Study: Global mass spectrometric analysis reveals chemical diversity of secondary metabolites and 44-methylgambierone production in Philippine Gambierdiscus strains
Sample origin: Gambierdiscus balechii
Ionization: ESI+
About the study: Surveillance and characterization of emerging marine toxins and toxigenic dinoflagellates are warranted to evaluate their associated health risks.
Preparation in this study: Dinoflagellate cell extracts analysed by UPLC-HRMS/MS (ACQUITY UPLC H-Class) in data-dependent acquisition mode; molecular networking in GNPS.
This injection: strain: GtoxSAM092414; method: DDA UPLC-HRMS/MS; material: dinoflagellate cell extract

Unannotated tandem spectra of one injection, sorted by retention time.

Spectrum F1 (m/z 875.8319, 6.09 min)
873.6873;100

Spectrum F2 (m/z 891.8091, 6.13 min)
889.6655;100

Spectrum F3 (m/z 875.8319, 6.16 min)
873.7055;100

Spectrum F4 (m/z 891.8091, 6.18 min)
889.6533;100

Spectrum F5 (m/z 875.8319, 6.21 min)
873.6994;100

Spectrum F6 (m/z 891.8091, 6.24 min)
889.6655;100

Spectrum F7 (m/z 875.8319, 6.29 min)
873.6873;100

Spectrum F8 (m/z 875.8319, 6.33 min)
873.6873;100

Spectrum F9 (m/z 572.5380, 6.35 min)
260.2403;100,294.2801;92,554.4921;73,243.2128;56,408.3488;46,390.3308;44,555.4898;32,536.4816;27
278.2465;25,109.1003;25,261.2447;20,277.2542;17,295.2777;16,123.1181;13,376.3225;13,391.3461;12
244.2221;12,537.4820;12,409.3542;11,313.2674;9,508.4836;9,280.2672;9,524.4836;9,257.2224;9
231.2104;8,131.0893;8,165.1609;7,279.2474;7,159.1116;7,258.2275;6,149.1328;6,350.3022;6
215.1802;6,239.2373;6,358.3090;6,525.4728;5

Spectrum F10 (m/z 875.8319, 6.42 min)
873.6873;100

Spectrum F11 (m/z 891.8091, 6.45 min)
889.6899;100,591.4896;66

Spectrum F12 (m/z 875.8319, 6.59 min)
873.6934;100

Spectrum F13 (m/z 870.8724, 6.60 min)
551.4993;100,597.4861;23,552.5088;19,285.2215;11,524.4695;10,523.4719;8,598.4868;7,313.2782;7
577.5253;6,201.1627;5,578.5239;5,267.2146;4,853.7358;4,599.4933;3,854.7286;3,311.2426;3
855.7219;3,852.7079;2,595.4672;2,549.4974;2,596.4813;2,624.5121;2,573.4954;2

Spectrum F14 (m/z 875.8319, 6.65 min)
873.6934;100

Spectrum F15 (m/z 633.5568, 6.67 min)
226.9462;100,362.9249;54,430.9088;30,319.2273;25,321.2411;24,377.2638;23,313.2746;21,294.9403;20
171.1410;18,631.4802;18,499.3618;17,413.9081;17,431.9330;17

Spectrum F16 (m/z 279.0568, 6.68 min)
201.0466;100,202.0546;4

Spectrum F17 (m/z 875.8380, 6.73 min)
873.6994;100

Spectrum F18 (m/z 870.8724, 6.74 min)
551.5089;100,552.5088;21,597.4861;21,524.4789;12,285.2249;10,313.2746;9,523.4766;7,598.4968;6
267.2180;6,853.7299;5,201.1656;5,577.5154;4,578.5239;4,854.7226;3,311.2354;3,175.1498;2
596.4813;2,599.4883;2

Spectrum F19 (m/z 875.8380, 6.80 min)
873.6934;100

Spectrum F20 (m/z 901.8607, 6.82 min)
899.7085;100

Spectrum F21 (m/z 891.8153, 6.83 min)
889.6716;100

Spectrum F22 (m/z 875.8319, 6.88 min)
873.6994;100

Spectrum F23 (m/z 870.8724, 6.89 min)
551.5089;100,597.4911;23,552.5088;20,524.4789;13,285.2249;11,523.4766;9,313.2782;9,577.5253;6
598.4818;5,853.7299;5,267.2079;5,201.1627;4,578.5239;4,525.4868;4,854.7346;3,311.2426;3
553.5048;2,596.4813;2,624.5070;2,852.6959;2,595.4922;2

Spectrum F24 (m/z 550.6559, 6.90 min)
239.2341;100

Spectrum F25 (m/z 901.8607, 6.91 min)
899.7208;100

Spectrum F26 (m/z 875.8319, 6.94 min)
873.6994;100

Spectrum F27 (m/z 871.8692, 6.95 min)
551.5041;100,552.5088;24,597.4961;19,285.2215;11,577.5154;8,313.2819;7,598.4868;5,853.7418;5
267.2113;4,201.1627;4,553.5096;4,854.7465;4,524.4883;3,573.5003;3,525.4868;3,314.2749;3
599.4983;2

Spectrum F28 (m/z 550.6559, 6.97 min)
239.2341;100

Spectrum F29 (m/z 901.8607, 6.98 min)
899.7147;100

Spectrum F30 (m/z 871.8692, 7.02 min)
551.5041;100,552.5040;25,597.4911;21,285.2215;8,313.2746;7,577.5253;7,598.4918;6,267.2113;5
201.1685;4,853.7478;4,524.4883;3,553.5048;3,573.4807;3,578.5288;3
